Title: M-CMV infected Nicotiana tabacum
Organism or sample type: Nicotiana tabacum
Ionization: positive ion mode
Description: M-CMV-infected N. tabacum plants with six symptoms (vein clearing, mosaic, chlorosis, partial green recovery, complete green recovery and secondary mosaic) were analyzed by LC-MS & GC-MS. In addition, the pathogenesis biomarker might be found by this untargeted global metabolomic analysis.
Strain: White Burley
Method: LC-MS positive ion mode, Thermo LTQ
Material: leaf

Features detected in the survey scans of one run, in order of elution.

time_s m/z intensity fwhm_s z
333 344.3 1.1e4 8 -
333 228.3 1.1e4 7 -
333 335.5 1.1e4 13 -
333 837.3 4.5e4 3 -
333 883.5 1.6e4 3 -
333 972.9 1.0e4 3 -
334 86.3 3.1e4 2 -
334 703.7 2.7e4 5 1
334 352.4 1.7e4 2 -
334 958.2 2.6e4 7 -
334 604.6 2.4e4 3 1
334 606.6 1.2e4 6 -
334 787.1 1.2e4 2 -
334 624.6 1.0e4 4 -
335 719.8 4.0e4 2 1
335 303.5 3.0e4 5 -
335 799.6 1.8e4 3 -
335 425.5 1.4e4 4 -
335 883.8 1.3e4 5 -
335 603.8 1.3e4 7 -
335 738.8 2.8e4 3 1
335 299.3 2.7e4 3 -
335 699.0 2.3e4 4 -
335 828.8 1.8e4 6 -
335 784.5 1.8e4 5 -
335 288.4 1.4e4 7 -
335 856.0 1.3e4 3 -
335 859.8 1.3e4 5 -
335 631.8 1.3e4 4 -
335 987.8 1.1e4 7 -
335 714.1 1.1e4 4 -
336 801.8 4.1e4 3 1
336 843.8 3.6e4 3 1
336 845.8 3.3e4 3 -
336 762.2 3.1e4 3 -
336 787.8 2.4e4 3 -
336 903.8 2.2e4 18 -
336 834.9 1.9e4 7 -
336 985.7 1.8e4 5 -
336 827.8 1.8e4 5 -
336 842.9 1.5e4 4 -
336 930.0 1.2e4 5 -
336 992.2 1.2e4 2 -
336 329.5 5.3e4 2 -
336 289.3 2.8e4 2 -
336 882.9 2.1e4 9 -
336 493.9 1.5e4 4 -
336 255.3 1.5e4 3 -
337 337.4 3.4e4 3 -
337 315.4 2.8e4 2 -
337 864.8 2.7e4 3 -
337 295.1 2.0e4 4 -
337 729.8 1.8e4 2 1
337 693.7 1.7e4 3 -
337 707.0 1.6e4 3 -
337 919.8 1.6e4 3 1
337 851.2 1.5e4 4 -
337 925.7 1.4e4 5 -
337 725.8 1.3e4 3 -
337 670.4 1.2e4 2 -
337 644.8 1.1e4 3 -
337 726.7 1.1e4 5 -
337 951.0 1.0e4 6 1
337 760.3 3.8e4 4 -
337 627.9 3.6e4 2 -
337 291.1 3.5e4 2 -
337 861.8 2.7e4 4 -
337 313.3 2.6e4 2 -
337 863.9 2.4e4 4 -
337 629.9 2.0e4 4 -
337 468.6 1.8e4 2 -
337 911.7 1.5e4 7 -
337 892.0 1.4e4 5 -
337 193.1 1.3e4 3 -
337 858.2 1.3e4 3 -
337 826.6 1.2e4 6 -
337 483.5 1.1e4 3 -
337 985.1 1.1e4 4 -
337 179.3 1.1e4 3 -
338 865.7 5.1e4 4 1
338 829.8 4.6e4 2 -
338 867.7 3.9e4 4 1
338 722.8 3.3e4 4 -
338 906.0 3.3e4 11 -
338 380.4 2.8e4 2 -
338 424.5 2.5e4 2 -
338 355.6 2.5e4 2 1
338 308.3 2.2e4 3 -
338 931.7 2.1e4 7 -
338 932.8 2.1e4 6 -
338 385.6 1.9e4 2 -
338 824.1 1.7e4 3 -
338 429.6 1.4e4 5 -
338 986.0 1.3e4 3 -
338 852.9 1.3e4 4 -
338 377.5 5.2e4 2 -
338 991.8 3.8e4 3 1
338 292.2 3.7e4 2 -
338 346.2 3.3e4 4 -
338 336.4 2.5e4 2 -
338 293.3 1.3e4 2 -
338 952.8 1.3e4 2 -
338 986.7 1.2e4 7 -
338 454.3 1.2e4 3 -
338 977.6 1.0e4 4 -
338 938.3 1.0e4 3 -
338 989.9 1.3e4 10 -
339 803.8 2.9e4 4 -
339 330.4 2.1e4 5 -
339 427.4 3.9e4 3 1
339 270.3 3.7e4 2 -
339 350.4 3.0e4 2 -
339 351.5 1.5e4 10 -
339 640.6 1.2e4 3 -
340 443.6 2.9e4 3 -
340 738.4 1.7e4 3 -
340 933.8 2.3e4 2 1
340 449.6 2.1e4 3 1
340 775.8 1.4e4 3 -
340 883.3 1.3e4 2 -
341 538.3 5.5e4 3 1
341 881.5 2.8e4 3 -
341 844.7 2.1e4 4 -
341 349.5 1.4e4 5 -
341 792.1 1.4e4 5 -
341 412.3 5.7e4 2 1
341 874.9 5.6e4 13 -
341 757.8 3.1e4 5 1
341 833.8 2.3e4 3 -
341 323.4 1.6e4 3 -
341 793.7 1.6e4 4 -
341 670.0 1.3e4 4 -
341 811.9 1.1e4 13 -
342 271.4 4.7e4 5 -
342 797.8 4.0e4 4 1
342 852.5 1.5e4 2 1
342 584.7 1.2e4 2 -
342 795.9 1.2e4 6 -
342 858.9 1.2e4 2 -
342 233.3 1.1e4 3 -
342 930.5 1.1e4 5 -
342 965.0 1.0e4 5 -
342 799.8 2.3e4 5 -
342 322.5 2.1e4 3 -
342 792.8 1.8e4 4 -
342 669.7 1.6e4 6 -
342 982.9 1.4e4 10 -
342 381.3 1.4e4 4 -
342 646.5 1.3e4 3 -
342 239.2 1.3e4 20 -
342 583.6 1.1e4 4 -
342 982.2 1.0e4 4 -
343 806.8 3.6e4 3 -
343 862.9 2.9e4 10 -
343 599.6 2.2e4 4 -
343 651.7 2.1e4 3 -
343 824.7 2.1e4 4 -
343 303.5 1.8e4 5 -
343 820.0 1.8e4 3 1
343 347.4 1.5e4 3 -
343 883.8 1.5e4 10 -
343 647.8 1.4e4 2 1
343 839.0 1.3e4 4 -
343 649.9 1.2e4 8 -
343 691.7 1.1e4 9 -
343 850.4 1.0e4 3 -
343 721.8 6.1e4 9 1
343 915.9 5.9e4 3 1
343 600.5 4.6e4 2 -
343 951.9 4.1e4 3 1
343 832.9 3.7e4 8 -
343 824.2 3.2e4 3 -
343 821.8 2.6e4 4 -
343 305.3 2.1e4 7 -
343 896.7 1.9e4 8 1
343 623.7 1.7e4 2 1
343 836.6 1.6e4 16 -
343 817.8 1.5e4 4 -
343 943.3 1.1e4 7 -
343 670.8 1.1e4 4 1
343 782.7 1.0e4 4 -
344 906.9 4.7e4 6 -
344 833.3 3.3e4 4 -
344 825.6 2.9e4 3 1
344 773.8 2.2e4 3 -
344 817.4 2.1e4 3 -
344 334.2 1.3e4 1 -
344 568.5 1.3e4 5 -
344 993.1 1.2e4 3 -
344 690.8 1.0e4 6 -
344 834.3 4.6e4 5 -
344 357.5 2.9e4 2 -
344 317.4 2.4e4 4 -
344 448.5 1.7e4 3 -
344 912.9 1.5e4 16 -
344 358.6 1.2e4 3 -
344 853.0 1.1e4 4 -
344 827.8 4.7e4 2 -
344 975.7 4.4e4 3 1
344 617.8 1.9e4 6 1
344 883.1 1.7e4 4 -
344 604.9 1.1e4 5 -
344 990.5 1.0e4 4 -
345 95.6 3.6e4 2 -
345 970.4 2.4e4 2 1
345 745.8 1.8e4 4 -
345 447.5 1.3e4 3 -
345 216.4 1.1e4 3 -
345 783.8 6.1e4 3 -
345 832.2 4.5e4 3 -
345 835.3 2.7e4 8 -
345 609.7 2.2e4 2 -
345 822.7 2.1e4 7 -
345 846.7 1.8e4 2 -
345 863.9 1.7e4 8 -
345 890.7 1.6e4 7 -
345 973.9 1.6e4 2 -
345 866.6 1.5e4 6 -
345 918.3 1.4e4 2 -
345 790.9 1.3e4 6 -
345 668.7 1.2e4 7 -
345 997.4 1.2e4 5 1
345 969.6 1.1e4 3 -
345 733.8 1.1e4 5 1
346 612.5 4.4e4 6 -
346 881.9 2.5e4 8 -
346 917.8 2.4e4 12 -
346 804.8 1.7e4 4 -
346 551.6 1.6e4 3 -
346 563.6 1.5e4 3 1
346 605.8 1.5e4 10 -
346 945.7 1.5e4 6 -
346 900.2 1.2e4 3 -
346 615.5 3.6e4 5 1
346 634.4 3.5e4 2 -
346 947.8 3.5e4 4 -
346 880.1 2.7e4 12 -
346 893.1 2.6e4 8 -
346 756.1 2.6e4 4 -
346 946.8 2.3e4 2 -
346 766.6 2.3e4 2 -
346 598.4 2.0e4 9 -
346 934.8 1.9e4 2 -
346 295.3 1.9e4 4 -
346 762.0 1.8e4 7 1
346 861.7 1.6e4 6 -
346 983.8 1.6e4 2 1
346 749.7 1.6e4 2 -
346 841.7 1.5e4 6 1
346 579.8 1.4e4 5 -
346 810.6 1.3e4 5 1
346 914.9 1.3e4 9 -
346 752.8 1.2e4 5 -
346 184.3 1.2e4 5 -
346 714.4 1.2e4 3 -
346 313.5 6.1e4 2 -
346 948.9 5.5e4 2 1
346 773.5 4.9e4 5 1
346 613.7 4.7e4 4 -
346 979.9 3.2e4 6 -
346 489.1 3.1e4 2 -
346 885.1 2.6e4 2 -
346 314.5 2.4e4 2 -
346 598.8 1.6e4 7 -
346 415.3 1.5e4 3 1
346 339.5 1.3e4 3 -
346 679.8 1.2e4 5 -
346 847.3 1.2e4 5 -
346 608.6 1.2e4 7 -
346 741.8 1.1e4 3 -
346 565.7 1.0e4 3 -
347 614.5 4.4e4 9 -
347 619.7 2.2e4 8 -
347 878.4 1.7e4 4 -
347 859.7 1.7e4 3 -
347 922.9 1.5e4 3 -
347 677.8 1.5e4 3 1
347 851.1 1.2e4 5 -
347 399.4 1.1e4 3 -
347 505.5 1.1e4 6 -
347 658.0 1.1e4 4 -
347 692.6 1.1e4 3 1
347 159.0 3.6e4 28 -
347 831.9 3.6e4 6 -
347 600.7 3.3e4 2 -
347 828.8 2.6e4 3 -
347 623.6 2.6e4 3 -
347 875.8 2.0e4 3 -
347 902.1 1.7e4 2 -
347 369.5 1.7e4 5 -
347 504.4 1.5e4 2 -
347 516.5 1.3e4 3 -
347 400.2 1.3e4 3 -
347 607.7 1.2e4 7 -
347 928.7 1.1e4 4 -
348 974.9 2.8e4 6 -
348 981.0 2.4e4 7 1
348 793.7 1.5e4 1 -
348 846.3 1.2e4 6 -
348 583.8 1.1e4 6 -
348 300.6 1.1e4 4 -
348 228.3 1.9e4 2 -
348 969.5 1.4e4 7 -
348 761.7 1.4e4 5 1
348 624.2 1.2e4 4 -
348 644.1 1.1e4 4 -
348 672.6 1.1e4 10 -
349 609.7 4.4e4 2 1
349 374.3 3.6e4 3 1
349 379.5 3.4e4 3 -
349 585.6 2.0e4 4 1
349 858.0 1.7e4 3 -
349 584.6 1.4e4 7 -
349 916.3 1.3e4 2 -
349 208.3 1.0e4 3 -
349 340.6 2.7e4 3 -
349 802.4 1.4e4 5 -
349 341.6 1.4e4 2 -
349 750.0 1.3e4 4 -
349 325.4 1.1e4 3 -
350 597.8 3.3e4 4 -
350 913.9 2.1e4 8 -
350 977.8 2.1e4 15 1
350 804.1 1.6e4 5 -
350 524.6 1.5e4 3 1
350 941.3 3.2e4 4 -
350 796.2 2.6e4 4 -
350 855.7 1.4e4 4 1
350 504.5 1.3e4 3 -
350 509.6 1.2e4 3 -
350 935.9 5.8e4 4 -
350 756.7 3.4e4 4 1
350 765.8 3.2e4 3 -
350 881.7 2.6e4 8 -
350 840.6 2.2e4 4 -
350 749.0 1.1e4 4 -
351 408.3 2.8e4 3 1
351 937.7 2.3e4 7 1
351 878.7 1.4e4 11 -
351 228.3 4.7e4 2 -
351 929.9 2.2e4 12 -
351 823.6 2.1e4 4 -
351 864.1 1.6e4 2 -
351 359.6 1.4e4 2 -
351 844.6 1.4e4 8 -
351 729.7 1.2e4 2 1
351 244.4 1.1e4 3 -
351 897.8 1.1e4 6 -
352 808.0 5.6e4 3 -
352 366.6 2.7e4 3 -
352 827.8 2.6e4 4 1
352 360.3 2.4e4 6 -
352 901.8 2.0e4 7 -
352 863.2 1.5e4 2 -
352 919.8 1.1e4 10 1
352 361.3 1.0e4 4 -
352 429.5 5.2e4 3 1
352 936.8 4.4e4 5 -
352 924.7 3.4e4 3 1
352 809.5 3.2e4 3 1
352 849.0 2.1e4 8 -
352 469.6 1.9e4 3 1
352 830.8 1.9e4 8 -
352 902.8 1.9e4 7 -
352 923.8 1.9e4 8 -
352 714.5 1.4e4 3 -
352 842.6 1.4e4 4 -
352 946.2 1.2e4 6 -
352 824.9 1.1e4 8 -
352 764.7 1.1e4 9 -
352 491.4 1.0e4 4 -
353 770.6 5.0e4 6 -
353 322.5 4.2e4 2 1
353 518.4 3.1e4 2 1
353 523.6 2.3e4 2 -
353 621.5 2.2e4 2 -
353 105.1 1.7e4 10 -
353 104.1 1.6e4 4 -
353 798.4 1.5e4 2 -
353 286.8 1.4e4 3 -
353 838.7 1.4e4 6 -
353 947.4 1.4e4 6 -
353 365.5 1.4e4 5 -
353 303.5 1.4e4 8 -
353 184.2 1.2e4 5 -
353 929.1 1.1e4 4 -
353 539.6 1.1e4 5 1
353 800.7 2.8e4 3 -
353 794.6 2.3e4 4 -
353 934.1 2.2e4 3 -
353 951.9 2.2e4 4 1
353 367.5 2.0e4 4 1
353 988.5 1.2e4 4 -
353 736.9 1.2e4 6 -
354 227.1 2.5e4 21 -
354 362.3 2.2e4 3 -
354 931.6 1.8e4 5 -
354 861.8 1.7e4 8 -
354 295.0 1.6e4 9 -
354 300.3 1.6e4 4 -
